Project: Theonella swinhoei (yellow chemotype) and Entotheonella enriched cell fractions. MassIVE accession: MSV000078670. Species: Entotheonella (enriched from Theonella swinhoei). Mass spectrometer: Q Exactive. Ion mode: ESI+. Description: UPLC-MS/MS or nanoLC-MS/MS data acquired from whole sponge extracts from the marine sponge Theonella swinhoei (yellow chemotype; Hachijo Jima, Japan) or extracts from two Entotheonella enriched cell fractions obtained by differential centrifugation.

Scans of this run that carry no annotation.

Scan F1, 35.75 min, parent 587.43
mz[256.2633]=100;mz[257.2666]=21;mz[304.2607]=16;mz[305.2652]=4.

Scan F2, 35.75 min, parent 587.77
mz[256.2633]=100;mz[257.2666]=19;mz[304.2610]=13.

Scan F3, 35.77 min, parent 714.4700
mz[171.1379]=17;mz[172.1411]=4;mz[185.9974]=6;mz[188.0132]=4;mz[198.0327]=5;mz[199.1694]=15;mz[212.0493]=12;mz[226.0650]=16;mz[227.2001]=4;mz[239.2366]=4;mz[240.0807]=20;mz[254.0963]=15;mz[257.2470]=5;mz[268.1121]=14;mz[283.2632]=10;mz[308.1407]=17;mz[309.1465]=9;mz[310.1587]=83;mz[311.1643]=34;mz[312.1698]=9;mz[313.2734]=100;mz[314.2770]=21;mz[329.1771]=85;mz[330.1804]=17;mz[347.1879]=37;mz[348.1898]=7;mz[354.2092]=8;mz[358.2146]=7;mz[385.1981]=10;mz[402.2091]=10;mz[403.2141]=12;mz[419.1168]=4;mz[567.4066]=4;mz[593.4398]=7.

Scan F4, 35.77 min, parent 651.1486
mz[157.1224]=15;mz[175.1329]=37;mz[233.1747]=18;mz[283.2622]=10;mz[291.2161]=5;mz[309.2789]=14;mz[313.2734]=6;mz[320.2557]=100;mz[321.2393]=6;mz[321.2589]=16;mz[353.2652]=7;mz[371.2177]=4.

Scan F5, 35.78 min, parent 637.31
mz[149.0234]=4;mz[157.1222]=5;mz[175.1327]=12;mz[233.1742]=6;mz[239.1063]=8;mz[245.0781]=4;mz[282.2785]=5;mz[304.2606]=29;mz[305.2647]=18;mz[308.0914]=8;mz[309.2031]=14;mz[313.2734]=5;mz[320.2557]=29;mz[337.0235]=16;mz[353.2658]=100;mz[354.2691]=56;mz[355.2721]=12;mz[357.2032]=31;mz[358.2059]=6;mz[393.0855]=14;mz[469.1187]=8;mz[525.1799]=31;mz[526.1830]=7;mz[563.3747]=4;mz[581.2437]=24;mz[582.2515]=8.

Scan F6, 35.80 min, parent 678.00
mz[171.1378]=10;mz[227.2005]=14;mz[239.2368]=32;mz[240.2400]=4;mz[257.2470]=7;mz[313.2733]=100;mz[314.2766]=19.

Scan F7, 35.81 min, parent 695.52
mz[157.1224]=5;mz[171.1379]=90;mz[172.1412]=7;mz[175.1329]=10;mz[199.1692]=16;mz[227.2004]=100;mz[228.2037]=12;mz[233.1743]=5;mz[283.2627]=4;mz[309.2781]=7;mz[353.2661]=10;mz[363.2490]=6;mz[365.2657]=6;mz[367.2392]=5;mz[525.1821]=8;mz[581.2419]=10.

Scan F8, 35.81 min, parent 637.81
mz[157.1226]=9;mz[175.1329]=22;mz[233.1747]=11;mz[239.0466]=7;mz[239.1063]=14;mz[245.0779]=10;mz[256.2624]=4;mz[282.2785]=9;mz[304.2609]=31;mz[305.2644]=36;mz[308.0927]=16;mz[309.2038]=27;mz[309.2783]=8;mz[313.2733]=10;mz[320.2556]=57;mz[321.2581]=8;mz[328.1783]=8;mz[329.1780]=7;mz[337.0238]=32;mz[338.0274]=4;mz[353.2659]=94;mz[354.2080]=5;mz[354.2692]=100;mz[355.2721]=24;mz[357.2030]=65;mz[358.2049]=14;mz[393.0848]=34;mz[447.2910]=8;mz[469.1179]=19;mz[525.1797]=69;mz[526.1851]=23;mz[563.3729]=4;mz[565.2797]=4;mz[581.2429]=51;mz[582.2456]=20.

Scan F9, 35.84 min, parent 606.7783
mz[133.0860]=13;mz[149.0232]=11;mz[157.1224]=10;mz[169.0263]=5;mz[171.1382]=6;mz[174.9923]=34;mz[175.1332]=21;mz[199.1689]=5;mz[233.1746]=6;mz[250.9995]=9;mz[256.2639]=6;mz[276.2297]=4;mz[307.2631]=4;mz[309.2787]=30;mz[313.2733]=5;mz[323.2559]=5;mz[329.1754]=4;mz[353.2660]=100;mz[354.2684]=6;mz[473.1272]=4.

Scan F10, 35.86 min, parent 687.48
mz[149.0233]=15;mz[157.0666]=4;mz[157.1224]=11;mz[175.1330]=28;mz[195.0838]=5;mz[233.1746]=9;mz[238.0243]=12;mz[239.2366]=21;mz[245.0779]=10;mz[257.2462]=8;mz[310.1586]=20;mz[311.1656]=11;mz[313.2734]=100;mz[314.2774]=21;mz[320.2559]=65;mz[321.2567]=14;mz[328.1816]=17;mz[329.1778]=22;mz[346.1905]=8;mz[347.1888]=13;mz[353.2661]=59;mz[354.2694]=73;mz[355.2729]=42;mz[356.2727]=8;mz[357.2031]=73;mz[358.2046]=18;mz[373.2507]=14;mz[385.2047]=7;mz[387.2031]=5;mz[402.2166]=50;mz[403.2157]=21;mz[404.2821]=8;mz[405.2143]=13;mz[413.3080]=8;mz[458.2478]=10;mz[461.2413]=8.

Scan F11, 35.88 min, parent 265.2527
mz[55.0551]=19;mz[57.0707]=39;mz[67.0550]=55;mz[69.0706]=60;mz[71.0863]=27;mz[79.0548]=15;mz[81.0706]=97;mz[83.0862]=55;mz[85.1018]=15;mz[93.0706]=27;mz[95.0861]=100;mz[96.0894]=10;mz[97.0653]=13;mz[97.1017]=51;mz[98.9845]=16;mz[107.0859]=21;mz[109.1016]=66;mz[111.0806]=10;mz[111.1171]=18;mz[119.0859]=9;mz[121.1014]=37;mz[123.1171]=33;mz[133.1012]=11;mz[135.1171]=38;mz[137.1323]=12;mz[146.9738]=12;mz[147.1170]=10;mz[149.1330]=20;mz[151.1479]=9;mz[163.1478]=12;mz[164.9846]=26;mz[189.0210]=10;mz[207.0311]=17;mz[247.2418]=12;mz[263.2359]=18;mz[265.2528]=20.

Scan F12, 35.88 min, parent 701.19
mz[157.1224]=20;mz[175.1330]=48;mz[181.9555]=21;mz[195.0839]=36;mz[227.2006]=49;mz[228.2041]=20;mz[233.1745]=22;mz[299.0615]=21;mz[299.2574]=20;mz[310.1591]=20;mz[313.1187]=14;mz[313.2733]=51;mz[315.1614]=15;mz[320.2559]=29;mz[329.1778]=25;mz[353.2645]=14;mz[354.2092]=31;mz[362.1385]=14;mz[369.1848]=38;mz[369.2582]=40;mz[371.1721]=17;mz[371.2190]=55;mz[372.1743]=51;mz[389.1595]=28;mz[416.1471]=18;mz[447.2924]=21;mz[457.2643]=100;mz[458.2682]=29;mz[505.3354]=24;mz[563.3763]=22;mz[571.2237]=18;mz[592.4394]=29;mz[621.4182]=24;mz[627.2849]=27;mz[679.4594]=24;mz[699.4774]=15.

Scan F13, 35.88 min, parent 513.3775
mz[157.1224]=11;mz[169.0262]=5;mz[171.1016]=5;mz[175.1329]=32;mz[184.0735]=15;mz[185.0777]=10;mz[223.0485]=10;mz[231.1427]=37;mz[233.1747]=8;mz[256.2633]=100;mz[257.2673]=28;mz[313.2042]=13;mz[313.2744]=11;mz[331.2145]=6;mz[350.2575]=39;mz[350.7596]=10;mz[353.2660]=7;mz[387.2415]=20.

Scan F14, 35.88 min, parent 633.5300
mz[149.0235]=6;mz[302.2450]=8;mz[304.2608]=28;mz[353.2660]=100;mz[354.2694]=16.

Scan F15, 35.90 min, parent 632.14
mz[149.0233]=6;mz[282.2789]=5;mz[302.2451]=17;mz[304.2607]=27;mz[313.2741]=4;mz[353.2659]=100.

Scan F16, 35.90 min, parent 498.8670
mz[149.1325]=21;mz[157.1222]=17;mz[163.1479]=15;mz[171.0991]=21;mz[175.1329]=48;mz[184.0731]=30;mz[209.0834]=14;mz[227.2003]=26;mz[233.1737]=17;mz[238.0243]=18;mz[247.2420]=41;mz[256.2640]=20;mz[265.2524]=33;mz[282.2786]=72;mz[283.2824]=12;mz[310.1664]=18;mz[311.1659]=16;mz[313.2734]=100;mz[314.2768]=26;mz[328.1805]=73;mz[329.1778]=74;mz[330.1808]=12;mz[331.1777]=17;mz[346.1915]=35;mz[347.1890]=29;mz[353.2647]=19;mz[354.2078]=45;mz[382.2030]=29;mz[384.2062]=12;mz[385.2043]=13;mz[387.2043]=22;mz[402.2169]=67;mz[403.2172]=32;mz[405.2143]=66;mz[406.2183]=16;mz[407.2095]=26.

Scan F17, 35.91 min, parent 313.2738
mz[55.0551]=6;mz[57.0344]=32;mz[57.0707]=100;mz[67.0549]=21;mz[69.0706]=23;mz[71.0863]=75;mz[81.0706]=22;mz[83.0860]=32;mz[85.1018]=55;mz[89.0604]=5;mz[91.0548]=5;mz[95.0861]=41;mz[97.1016]=16;mz[109.1016]=29;mz[123.1167]=14;mz[313.2729]=22.

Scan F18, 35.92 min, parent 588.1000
mz[149.0230]=5;mz[256.2633]=100;mz[257.2666]=21;mz[304.2607]=22;mz[305.2646]=10;mz[309.2031]=4.

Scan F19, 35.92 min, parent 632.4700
mz[149.0234]=8;mz[175.1329]=4;mz[282.2782]=5;mz[302.2453]=15;mz[304.2609]=29;mz[353.2658]=100.

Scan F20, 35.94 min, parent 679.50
mz[171.1380]=12;mz[227.2006]=16;mz[239.2368]=30;mz[240.2402]=6;mz[257.2473]=7;mz[313.2735]=100;mz[314.2768]=24.

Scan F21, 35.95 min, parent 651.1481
mz[157.1226]=14;mz[171.1381]=4;mz[175.1330]=30;mz[199.1694]=11;mz[233.1753]=11;mz[283.2621]=10;mz[309.2783]=17;mz[313.2726]=4;mz[320.2556]=100;mz[321.2378]=7;mz[321.2589]=19;mz[353.2655]=6;mz[371.2180]=6.

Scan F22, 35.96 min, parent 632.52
mz[149.0234]=8;mz[302.2452]=13;mz[304.2607]=29;mz[353.2659]=100.

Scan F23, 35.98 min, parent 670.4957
mz[149.0232]=5;mz[157.1224]=42;mz[158.1264]=5;mz[159.1382]=6;mz[173.1178]=4;mz[175.1331]=100;mz[176.1362]=10;mz[227.2005]=14;mz[233.1746]=41;mz[283.2627]=33;mz[291.2170]=5;mz[339.2501]=48;mz[340.2540]=10;mz[353.2657]=33;mz[354.2687]=6;mz[367.2675]=6;mz[505.3347]=5;mz[563.3826]=5;mz[621.4146]=4.

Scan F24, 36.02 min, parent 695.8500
mz[157.1224]=23;mz[171.1380]=74;mz[172.1414]=8;mz[175.1329]=56;mz[199.1689]=8;mz[227.2005]=100;mz[228.2035]=12;mz[233.1744]=30;mz[283.2627]=8;mz[309.2781]=11;mz[331.2108]=6;mz[353.2667]=16;mz[365.2662]=6;mz[367.2794]=10;mz[389.2509]=10;mz[447.2900]=13;mz[505.3354]=16;mz[525.1775]=15;mz[563.3746]=20;mz[581.2451]=17;mz[621.4149]=13;mz[679.4651]=15.

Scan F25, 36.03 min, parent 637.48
mz[149.0233]=6;mz[157.1228]=7;mz[175.1330]=16;mz[233.1754]=6;mz[239.0460]=6;mz[239.1068]=17;mz[245.0784]=17;mz[247.2416]=6;mz[282.2784]=8;mz[304.2612]=30;mz[305.2645]=25;mz[308.0916]=6;mz[309.2039]=12;mz[309.2793]=9;mz[313.2728]=6;mz[320.2557]=38;mz[321.2596]=7;mz[328.1803]=8;mz[329.1789]=5;mz[337.0236]=25;mz[353.2659]=99;mz[354.2070]=7;mz[354.2693]=89;mz[355.2723]=14;mz[357.2033]=100;mz[358.2046]=16;mz[393.0861]=27;mz[402.2151]=7;mz[447.2923]=6;mz[469.1203]=11;mz[525.1804]=52;mz[526.1837]=17;mz[563.3765]=6;mz[581.2424]=43;mz[582.2476]=17;mz[621.4164]=5.

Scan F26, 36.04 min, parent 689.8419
mz[157.1223]=43;mz[159.1377]=7;mz[173.1175]=7;mz[175.1329]=100;mz[176.1370]=12;mz[233.1746]=46;mz[291.2157]=7;mz[309.2270]=6;mz[313.2732]=16;mz[320.2555]=10;mz[357.2024]=18;mz[358.2057]=9;mz[402.2174]=7;mz[505.3348]=10;mz[563.3755]=7;mz[621.4178]=7.

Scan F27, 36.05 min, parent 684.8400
mz[175.1331]=10;mz[320.2564]=5;mz[353.2660]=100;mz[354.2690]=27;mz[457.2645]=8.

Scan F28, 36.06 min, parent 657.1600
mz[149.0235]=24;mz[157.1224]=37;mz[175.1330]=100;mz[195.0839]=80;mz[227.2001]=49;mz[231.1421]=27;mz[233.1741]=51;mz[245.2266]=46;mz[263.2366]=54;mz[280.2634]=41;mz[313.2743]=30;mz[320.2551]=20;mz[329.1719]=30;mz[339.2492]=23;mz[350.2571]=31;mz[353.2658]=26;mz[358.1959]=38;mz[362.2637]=21;mz[375.1964]=25;mz[387.2386]=20;mz[389.1601]=50;mz[390.1678]=38;mz[429.2302]=41;mz[430.2180]=47;mz[431.2207]=20;mz[447.2902]=33;mz[462.1879]=41;mz[505.3345]=31;mz[525.1806]=41;mz[526.1821]=45;mz[563.3771]=23;mz[581.2416]=50;mz[582.2469]=83;mz[583.2488]=20;mz[621.4182]=32;mz[638.3086]=19.

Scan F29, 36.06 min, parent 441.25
mz[95.0861]=6;mz[335.1898]=6;mz[352.1883]=8;mz[353.2022]=5;mz[354.2088]=100;mz[355.2119]=25;mz[382.2037]=20;mz[383.2068]=5.

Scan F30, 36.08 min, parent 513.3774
mz[157.1224]=20;mz[175.1330]=59;mz[176.1363]=7;mz[184.0734]=8;mz[185.0784]=6;mz[231.1422]=12;mz[233.1743]=18;mz[256.2633]=100;mz[257.2669]=29;mz[313.2033]=5;mz[313.2728]=7;mz[350.2574]=12;mz[353.2652]=9;mz[354.2086]=7;mz[387.2408]=6.
